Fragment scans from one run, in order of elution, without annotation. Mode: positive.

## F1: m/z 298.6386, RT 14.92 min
ProductMz	Relative intensity
111.8820	5.42
143.9593	9.08
151.0538	17.37
163.0530	6.99
165.1450	15.31
177.0219	18.54
180.1043	37.94
182.1154	9.81
184.0845	5.85
205.1778	15.56
211.0530	4.97
226.9908	13.17
231.0220	4.55
240.2859	26.39
241.2716	8.17
252.7446	35.57
254.2093	12.08
268.1469	12.99
279.3027	5.62
280.1404	100.00
281.0532	9.71
281.2416	45.95

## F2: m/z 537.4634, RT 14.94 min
ProductMz	Relative intensity
196.9820	10.17
197.1239	4.19
213.0165	11.71
255.1257	100.00
256.1091	19.20
283.1254	5.21
284.0711	5.09
359.0718	4.64
365.0481	6.22
437.3991	4.18
477.2606	7.62
479.3412	4.95
486.5488	6.35
491.3064	13.65
493.2492	4.44
493.4259	5.90
497.1955	14.12
502.3247	4.24
518.3618	11.11
518.7373	5.32
519.0673	14.67
519.3813	15.03
520.3057	13.31
520.5249	10.21
520.9642	6.46
521.1832	7.76
521.4029	8.67
527.9910	3.86

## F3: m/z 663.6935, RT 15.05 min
ProductMz	Relative intensity
255.2906	9.61
269.1693	3.53
270.2277	3.31
283.2863	42.63
284.3126	6.10
295.2499	3.00
489.3109	3.30
490.3252	4.74
495.2796	26.15
496.2418	14.06
497.2839	3.44
551.2684	89.26
552.2523	39.01
552.7560	3.22
553.2103	4.70
607.3256	100.00
607.9241	3.47
608.2854	26.25
645.3324	3.74

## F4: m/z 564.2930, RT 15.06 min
ProductMz	Relative intensity
237.1023	7.85
238.1616	4.07
284.2648	12.50
293.0821	7.68
296.3024	6.52
297.2780	71.58
298.3542	18.13
507.2854	5.78
545.3545	6.69
546.3083	5.23
546.6798	15.99
547.3369	100.00
548.0325	14.77
548.3242	24.77
553.5216	4.41
553.7606	15.52
554.2827	8.88

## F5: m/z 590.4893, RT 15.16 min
ProductMz	Relative intensity
255.2019	12.60
283.2523	5.32
323.2962	100.00
324.3016	18.09
325.2787	3.23
571.3826	4.42
572.1424	3.90
572.5828	11.30
573.3312	72.17
574.2982	22.22
575.0234	5.39

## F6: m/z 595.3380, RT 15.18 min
ProductMz	Relative intensity
213.0777	5.59
255.1090	21.92
256.1169	3.22
257.0497	3.83
271.1050	14.26
273.2274	4.60
283.3306	3.55
285.9915	3.15
311.1383	3.81
312.2598	5.98
313.1729	100.00
314.1818	11.34
315.1275	6.49
316.1899	3.69
340.2192	3.11
365.1893	3.54
459.1645	3.89
463.2953	4.10
464.3404	7.75
465.4293	5.91
495.3123	3.16
505.2841	3.41
521.2406	3.78
537.3124	3.35
550.2579	4.27
576.3317	9.27
578.2991	4.32
579.2761	28.83

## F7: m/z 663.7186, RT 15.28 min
ProductMz	Relative intensity
495.2870	24.91
496.2678	15.71
497.2668	5.33
551.3090	84.81
552.2801	29.03
553.3148	4.74
607.3305	100.00
608.2700	23.45

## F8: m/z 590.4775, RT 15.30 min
ProductMz	Relative intensity
232.9462	5.01
241.1149	4.97
255.1925	22.62
256.2411	7.75
283.2812	11.22
284.3188	8.31
291.2775	4.01
323.2725	100.00
324.2398	16.64
419.3225	3.92
567.2411	3.70
571.9088	5.34
572.3927	8.48
572.9577	36.60
573.3560	78.96
574.0288	12.50
574.3098	24.18
574.9822	18.48

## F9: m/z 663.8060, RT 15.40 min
ProductMz	Relative intensity
495.2529	22.90
496.2610	17.07
551.2600	76.51
552.2594	39.31
553.3092	4.24
607.3032	100.00
608.2889	25.07

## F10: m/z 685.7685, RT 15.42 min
ProductMz	Relative intensity
191.0833	12.07
214.8454	14.81
259.2718	52.10
268.9596	38.96
269.9705	68.26
271.8652	27.25
284.8330	11.73
290.8954	9.73
309.2718	20.03
355.0219	78.56
355.9959	73.44
359.2078	15.49
371.1153	17.27
371.3688	87.06
381.2095	11.35
395.1156	32.79
424.4910	43.09
428.9062	54.44
430.0464	38.96
505.1468	100.00
515.2163	48.75
515.3650	10.19
547.2725	21.36
605.7251	19.25
615.3663	40.38
665.5275	30.96
667.3104	33.84
668.1705	50.73

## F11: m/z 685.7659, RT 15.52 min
ProductMz	Relative intensity
282.9906	34.23
309.1285	34.59
311.2914	34.42
355.0538	100.00
377.3292	31.71
380.2894	36.69
427.2404	30.76
428.8070	37.43
429.0308	34.81
430.0474	38.82
431.0606	36.08
457.2115	27.54
466.3343	36.55
481.4288	28.69
487.1161	27.20
515.5173	42.19
556.3032	27.83
592.8038	44.07
616.3758	61.87
616.6149	27.61
617.4304	42.36
649.2502	65.23
649.4639	72.85
652.3071	28.00
653.1467	34.55
667.2386	60.35
668.4659	47.78
669.3160	43.24

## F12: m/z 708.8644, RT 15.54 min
ProductMz	Relative intensity
607.3397	27.81
608.3384	13.66
609.3178	4.64
663.4072	100.00
664.3354	39.84
665.3671	3.06

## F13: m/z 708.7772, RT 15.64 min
ProductMz	Relative intensity
551.3353	3.34
607.3363	34.62
608.3192	16.28
641.4288	4.30
663.4014	100.00
664.3096	30.00
664.5244	3.51

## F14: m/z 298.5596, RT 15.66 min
ProductMz	Relative intensity
128.1471	6.10
133.0063	73.49
148.0180	22.86
153.1160	14.23
167.0531	8.87
180.0071	45.02
184.1156	8.62
195.1831	18.66
197.1779	13.39
214.1156	12.10
235.0846	25.05
243.2089	14.92
255.9906	16.92
262.2080	5.25
262.8175	12.90
263.1213	13.45
268.2404	26.51
269.9283	15.73
271.3331	5.80
278.1786	18.44
278.7416	9.41
279.0948	88.33
280.0266	100.00
280.3495	9.43
281.1202	7.20

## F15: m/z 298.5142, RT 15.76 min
ProductMz	Relative intensity
129.1157	27.59
133.0470	14.00
149.1654	31.67
170.1464	12.74
175.0524	6.57
180.0382	85.45
201.0532	5.03
220.0830	8.63
229.1470	22.72
230.2089	37.96
250.9286	59.13
253.0661	42.72
254.1468	26.83
257.1827	23.51
262.9474	19.97
268.2723	8.39
277.2100	30.25
278.2096	7.94
279.0223	22.84
279.2437	20.89
279.8121	67.09
280.0533	100.00
280.3057	5.65
281.1134	30.62

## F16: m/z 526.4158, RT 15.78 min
ProductMz	Relative intensity
177.0038	8.15
247.1716	3.07
283.2037	5.69
315.1936	5.29
327.1660	90.19
328.1524	11.22
491.3265	3.16
507.3478	11.59
508.4409	8.26
509.2939	100.00
510.3444	31.13
511.2332	7.41

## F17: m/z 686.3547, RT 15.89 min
ProductMz	Relative intensity
268.9495	27.08
269.9659	4.22
270.9396	3.62
284.9611	15.50
285.9783	4.00
355.0165	100.00
356.0287	21.89
357.0449	6.08
371.0597	32.25
372.0452	6.74
429.0266	11.69
430.0439	3.32
617.4621	6.29

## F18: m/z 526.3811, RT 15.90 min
ProductMz	Relative intensity
177.1286	6.49
221.0824	3.15
271.0614	3.22
283.2139	7.19
315.2679	3.35
327.1956	91.21
328.2263	16.16
507.4517	7.49
508.2369	3.33
508.5211	5.40
508.9472	10.80
509.3171	100.00
510.2620	23.47

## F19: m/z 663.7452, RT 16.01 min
ProductMz	Relative intensity
495.2782	22.88
496.2346	19.75
497.3355	3.84
551.3160	80.13
552.2955	32.84
553.3234	5.33
607.3364	100.00
608.2465	23.50

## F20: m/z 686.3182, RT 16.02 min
ProductMz	Relative intensity
268.9612	18.03
269.9302	3.22
284.9635	8.31
355.0282	100.00
356.0180	22.92
371.0481	29.71
371.6520	4.30
372.0137	5.91
429.0186	6.28
429.9800	5.99
668.3494	3.12

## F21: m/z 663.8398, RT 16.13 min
ProductMz	Relative intensity
283.2893	4.48
297.3042	5.56
495.2653	21.92
496.2060	13.24
551.2969	80.52
552.2695	39.38
553.2758	6.14
607.3291	100.00
608.2954	24.06
609.3330	3.81

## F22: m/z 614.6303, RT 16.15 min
ProductMz	Relative intensity
177.0185	4.76
219.1096	5.43
221.0889	3.80
253.1942	4.30
257.1779	3.45
265.0899	3.89
267.2616	7.46
281.2455	100.00
283.2879	6.28
309.2692	63.04
310.2728	13.24
356.0387	8.87
357.0617	17.97
357.9823	8.50
359.0106	4.43
371.1366	3.95
415.2070	68.75
416.2024	8.98
509.3932	6.56
553.3352	5.22
594.4657	11.77
594.9839	4.06
595.2985	4.97
595.6007	5.94
596.3648	4.44
596.8175	7.14
597.3512	54.20
598.3135	15.08

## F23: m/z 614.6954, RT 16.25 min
ProductMz	Relative intensity
176.9809	6.57
221.1703	7.43
267.2684	5.81
269.9591	5.04
281.2736	100.00
283.2146	7.41
284.9440	4.93
295.3339	5.96
309.2355	78.66
310.2797	15.43
315.1980	4.45
316.2755	5.21
335.9911	4.93
356.0035	8.93
357.0269	20.48
358.0473	12.70
359.0248	5.63
378.3490	4.60
415.1912	89.94
416.2250	13.32
570.3378	6.76
581.3792	4.46
595.5072	11.72
596.9457	19.70
597.3167	76.46
598.2125	26.27
598.4426	6.27
604.8350	5.63

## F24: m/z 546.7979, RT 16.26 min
ProductMz	Relative intensity
227.1923	8.68
241.1427	3.97
255.2271	100.00
256.2065	13.89
257.1833	3.75
283.2857	20.73
284.2340	5.07
297.3563	7.95
528.1442	4.24
529.2961	76.66
530.3242	21.74
531.2183	6.26

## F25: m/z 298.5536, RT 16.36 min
ProductMz	Relative intensity
100.0800	12.57
111.1129	51.81
119.0200	9.17
133.0201	8.94
137.9911	68.55
146.9595	27.32
152.1444	13.77
153.0060	22.27
161.0919	77.34
164.9273	7.70
168.1783	21.58
179.9941	67.19
180.8866	3.17
188.1781	32.50
195.1069	30.35
203.1750	3.31
214.9906	32.08
229.7719	17.71
253.2074	16.26
254.2404	14.65
268.3040	100.00
279.1156	41.99
279.3244	13.92
279.8236	49.98
280.1617	87.50
281.0309	71.09
281.2910	14.75

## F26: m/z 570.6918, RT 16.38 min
ProductMz	Relative intensity
177.1109	12.24
267.2360	3.14
269.1938	3.87
281.2759	20.96
283.1949	13.23
309.3007	9.72
315.1610	4.81
323.2958	27.54
327.1280	3.83
371.1895	92.92
372.2342	11.95
383.2831	4.55
551.4670	9.33
552.3641	6.29
552.8555	15.98
553.3030	100.00
554.3301	23.83
555.0427	5.51
555.3842	7.99
561.1699	3.76

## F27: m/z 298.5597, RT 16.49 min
ProductMz	Relative intensity
129.0529	40.19
136.9590	21.64
148.0330	12.60
156.0221	17.42
157.2051	18.03
162.1165	16.30
163.1464	18.53
163.9907	37.94
174.9988	16.46
180.9638	40.80
182.1310	32.86
186.9590	11.04
203.2090	19.27
209.1470	27.00
211.1469	23.32
220.1155	17.15
225.0531	23.62
238.1158	30.22
245.1150	12.30
252.8501	28.91
270.3341	22.38
276.1456	10.19
278.3347	22.50
279.1156	17.65
279.9347	100.00
280.1577	79.39
280.9318	11.18
281.1318	41.80

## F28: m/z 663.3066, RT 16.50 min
ProductMz	Relative intensity
233.1349	9.42
283.3038	4.17
444.7641	4.09
495.2332	33.25
496.2332	16.26
511.7728	4.16
543.3890	5.74
551.2794	94.24
551.9437	3.80
552.2520	30.66
607.3101	100.00
608.2738	29.57
608.4472	6.48
650.4658	4.50
650.8007	7.21
651.0375	3.70

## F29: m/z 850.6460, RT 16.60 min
ProductMz	Relative intensity
269.0126	7.95
284.9503	4.87
298.9974	3.18
355.0086	100.00
356.0303	19.42
371.0448	8.95
429.0273	19.56
430.0109	6.88
445.0648	8.15
502.4242	3.82
502.9607	15.08
503.9369	4.91
813.7568	5.06
814.3981	5.51
814.7872	6.37
815.5060	3.52
815.9568	3.26

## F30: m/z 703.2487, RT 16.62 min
ProductMz	Relative intensity
233.0747	11.44
265.2573	8.58
283.2217	8.80
291.1061	8.72
292.1193	7.04
309.3186	10.33
311.3633	6.94
409.4280	6.78
419.1296	14.75
429.0122	8.42
445.0761	8.51
503.2420	54.15
504.2572	8.53
569.3644	25.05
571.0852	8.24
573.3699	9.61
580.6469	6.54
598.2201	10.67
618.1951	6.88
666.9298	6.85
683.4171	16.98
684.2584	16.04
684.4869	7.40
685.3893	32.40
686.4971	8.64
690.8216	7.87
691.3416	7.57
701.4210	100.00

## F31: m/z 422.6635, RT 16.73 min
ProductMz	Relative intensity
134.1048	22.72
135.0312	3.09
148.1049	14.83
239.0875	5.30
296.2245	3.37
322.2648	4.34
323.2270	4.85
336.2451	100.00
337.2574	40.89
338.2781	4.89
350.3067	9.19
351.2557	6.30
405.3037	13.96
406.2875	4.48
407.3079	10.08

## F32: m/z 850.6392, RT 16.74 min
ProductMz	Relative intensity
268.9788	11.44
355.0123	100.00
356.0464	21.26
371.0390	5.74
429.0443	23.38
430.0089	6.22
445.1109	6.68
502.9253	20.07
503.9339	4.51
518.9449	3.93
592.5557	3.01
814.3027	6.06
814.6919	10.73
815.4650	7.46

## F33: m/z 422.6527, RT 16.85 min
ProductMz	Relative intensity
134.1109	8.09
148.1638	12.25
239.1178	8.11
322.2548	7.87
336.2548	100.00
337.2656	33.69
338.2000	4.04
350.3018	10.33
351.2969	6.96
364.2693	5.33
377.2968	4.70
405.2832	14.95
406.2992	4.29
407.2806	8.39

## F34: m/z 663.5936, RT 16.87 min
ProductMz	Relative intensity
283.2876	5.16
495.2254	31.15
496.2550	15.25
543.3616	7.38
551.3036	83.20
552.2988	30.52
607.3002	100.00
608.3097	30.37

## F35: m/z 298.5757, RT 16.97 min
ProductMz	Relative intensity
130.1155	12.09
133.1774	7.21
139.0843	14.72
174.9905	19.97
180.0850	78.12
180.9588	3.51
182.0820	7.43
192.0841	9.46
198.0843	20.96
198.9977	17.35
199.1488	11.61
219.1156	19.98
220.9281	13.49
239.0223	9.28
244.0846	10.58
251.1150	11.79
252.0847	13.98
253.1166	21.23
257.1469	20.74
262.7488	7.88
270.2405	29.64
279.0711	32.37
279.2858	5.25
280.0950	100.00
280.3102	18.36
282.3334	28.22

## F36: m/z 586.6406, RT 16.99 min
ProductMz	Relative intensity
281.2073	3.11
474.3047	64.94
475.3011	28.00
476.2889	6.91
530.3366	100.00
531.3488	25.27
532.3613	3.54
568.3229	3.62

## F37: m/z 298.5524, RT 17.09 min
ProductMz	Relative intensity
109.1155	11.03
133.0995	9.33
135.0852	9.66
151.0828	6.00
153.0842	9.91
157.0524	4.20
177.0796	10.42
178.9909	5.48
180.0549	22.02
180.2117	7.76
181.9588	3.91
198.9888	3.73
205.2403	6.94
209.0525	3.64
220.1781	12.27
251.9594	11.46
254.2720	9.19
264.0592	20.03
270.0958	4.27
270.3230	13.21
278.2718	13.81
279.1008	17.35
279.7399	15.31
280.0686	100.00
280.7755	11.72

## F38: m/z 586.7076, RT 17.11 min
ProductMz	Relative intensity
281.2713	21.84
282.2538	3.99
283.2674	13.93
315.1676	6.49
371.1232	7.40
372.1815	8.56
415.2623	5.15
473.2631	6.62
474.2862	55.18
475.2827	24.28
476.3406	6.46
530.3268	100.00
531.3422	29.52
532.4518	5.08
541.2950	6.97
568.2957	10.88
568.9052	3.82
569.3085	11.58
570.3077	4.26

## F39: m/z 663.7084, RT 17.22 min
ProductMz	Relative intensity
269.2861	4.59
283.2629	3.71
495.2482	27.49
496.2674	22.73
497.2384	5.82
543.3546	10.75
551.2690	83.98
552.2845	39.43
607.2954	100.00
608.2944	34.18
609.3507	3.03
647.3842	3.91

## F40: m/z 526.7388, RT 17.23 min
ProductMz	Relative intensity
177.1121	6.22
265.1321	3.30
270.2085	3.84
283.1447	5.42
327.1855	93.16
328.1751	14.71
493.3295	4.99
508.3241	7.97
508.7724	6.62
509.3239	100.00
510.2892	23.71
511.2474	7.44

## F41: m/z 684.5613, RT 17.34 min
ProductMz	Relative intensity
268.9629	4.59
324.9245	8.81
355.0404	23.39
356.0374	4.05
358.9698	5.98
359.9860	5.04
360.9009	4.90
374.8440	3.14
429.0526	100.00
429.9987	29.08
431.0133	12.37
617.3937	4.71
666.6318	23.24
666.7817	4.94
667.6967	8.95

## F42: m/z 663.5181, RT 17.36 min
ProductMz	Relative intensity
495.2678	30.49
496.3136	12.30
543.3584	7.80
551.2897	94.14
552.2869	36.25
607.3000	100.00
608.2914	27.10

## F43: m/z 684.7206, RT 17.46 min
ProductMz	Relative intensity
268.9655	7.50
284.9517	4.44
355.0590	28.15
356.0083	7.51
358.9256	8.47
359.8790	3.91
393.6584	3.10
428.6833	6.87
429.0356	100.00
430.0239	32.81
431.0128	14.10
617.4786	3.64
666.6390	22.67
667.5934	9.01

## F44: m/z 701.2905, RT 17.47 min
ProductMz	Relative intensity
223.0871	12.04
225.0415	12.40
268.9243	16.91
284.9762	14.65
291.0980	9.43
296.9509	8.80
355.0638	100.00
355.9995	39.77
357.0675	17.22
360.1338	10.49
371.0601	89.36
371.6622	12.74
371.9908	17.42
426.3343	9.25
429.0292	70.17
430.0279	13.33
431.0471	7.68
443.3344	7.75
445.0788	56.98
446.0538	20.95
518.8424	10.94
521.0602	8.80
563.2643	8.07
656.5173	9.73
662.8888	9.38
674.4761	8.45
682.4016	8.24
684.4547	7.79

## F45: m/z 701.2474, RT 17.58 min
ProductMz	Relative intensity
233.0906	37.79
268.9362	32.08
283.2672	26.32
348.9910	24.91
355.0408	100.00
356.0679	29.52
357.0330	23.27
371.0620	34.64
372.0368	20.45
425.0762	21.36
429.0106	42.46
430.0120	21.62
445.0056	45.53
445.1933	23.56
446.0340	22.50
447.1006	28.32
457.2310	31.54
475.3349	50.73
481.3357	23.02
503.2421	65.28
539.6057	30.71
558.4633	32.37
570.3510	19.29
588.3097	19.63
665.4006	20.08
683.4061	52.69
684.3643	45.02
689.2798	25.81

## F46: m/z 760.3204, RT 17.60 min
ProductMz	Relative intensity
268.9459	30.57
269.9016	3.39
270.9559	4.90
285.0222	14.15
285.9933	4.08
355.0266	100.00
356.0674	18.73
371.0411	49.46
371.6946	3.72
372.0849	11.22
429.0208	22.64
430.0104	5.97
444.9469	4.89

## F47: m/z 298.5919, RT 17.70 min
ProductMz	Relative intensity
111.0798	19.52
113.1090	6.47
119.0844	7.23
132.9348	14.42
154.9039	14.65
172.9974	13.05
179.9803	43.75
184.0109	15.97
184.8347	6.59
217.2401	5.30
219.1467	7.14
221.1144	10.25
227.1183	18.38
233.1148	7.60
239.1784	14.40
241.1782	22.24
245.2082	11.11
250.9406	8.45
252.0531	17.80
252.8092	6.98
269.3032	11.20
274.9194	21.62
279.0656	27.32
279.2894	5.32
280.0856	100.00
281.2040	19.45
281.8028	5.79
293.0245	9.00

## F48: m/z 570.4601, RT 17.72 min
ProductMz	Relative intensity
177.0092	4.43
271.2052	3.07
283.1453	7.65
307.3604	4.19
311.1893	3.34
371.1902	100.00
372.1406	16.11
444.7097	3.37
530.6000	3.39
535.4509	3.95
550.1249	4.14
550.5459	3.73
551.2408	5.74
551.5133	7.46
552.0736	3.87
552.3983	7.44
553.3058	75.63
554.3594	18.55
555.2912	4.60

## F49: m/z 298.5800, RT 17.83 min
ProductMz	Relative intensity
121.1156	3.45
133.1124	5.74
141.1817	9.56
153.0431	9.85
169.9573	6.76
180.0205	45.95
183.0840	8.87
192.1156	3.88
223.9905	4.19
228.8967	6.10
238.1469	3.68
239.1781	8.29
240.2401	4.40
241.2859	3.72
252.1019	11.80
252.9601	5.53
253.1556	3.36
255.1401	7.70
261.0529	4.52
262.0435	9.12
270.3170	6.09
275.0847	3.95
275.7099	7.00
279.3413	33.28
280.1098	100.00
281.0261	3.88
294.0630	5.69
294.6780	4.09

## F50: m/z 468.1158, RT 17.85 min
ProductMz	Relative intensity
177.0414	5.25
257.1913	4.90
265.2190	9.87
266.2630	6.90
283.1738	56.64
284.1207	5.65
309.1915	5.63
337.1626	4.75
368.3933	8.36
406.1750	4.93
421.2888	10.50
425.8168	5.33
431.3675	6.36
433.1889	4.26
434.4061	5.17
444.6653	7.16
445.3549	4.97
445.8096	4.15
446.4266	5.12
448.1354	6.50
448.4253	4.68
449.3688	68.95
449.9678	5.87
450.2778	9.98
451.2975	100.00
452.2389	19.78
463.3161	4.48
465.4613	4.60

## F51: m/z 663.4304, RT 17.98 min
ProductMz	Relative intensity
449.2588	5.98
469.5045	3.61
495.2539	28.22
496.2643	16.21
515.4855	5.30
523.5402	7.30
543.2388	9.98
544.3605	6.41
549.2021	4.03
551.2688	97.02
552.3527	28.86
579.6456	5.16
580.4781	3.47
607.3113	100.00
608.3040	53.42
615.6926	3.52
616.4542	5.63
617.2635	4.64
617.4651	4.45
619.3233	4.33
620.3655	3.49
621.4293	4.99
643.5174	5.01
644.4886	11.45
646.3670	4.38
647.0867	3.52
651.5565	3.82
652.3189	6.39

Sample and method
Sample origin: Fungi
Mass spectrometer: amaZon X
Preparation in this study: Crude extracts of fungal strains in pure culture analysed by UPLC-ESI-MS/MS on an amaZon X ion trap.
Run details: material: crude extract of pure fungal culture; method: UPLC-ESI-MS/MS, amaZon X; setting: root endosphere isolate
Data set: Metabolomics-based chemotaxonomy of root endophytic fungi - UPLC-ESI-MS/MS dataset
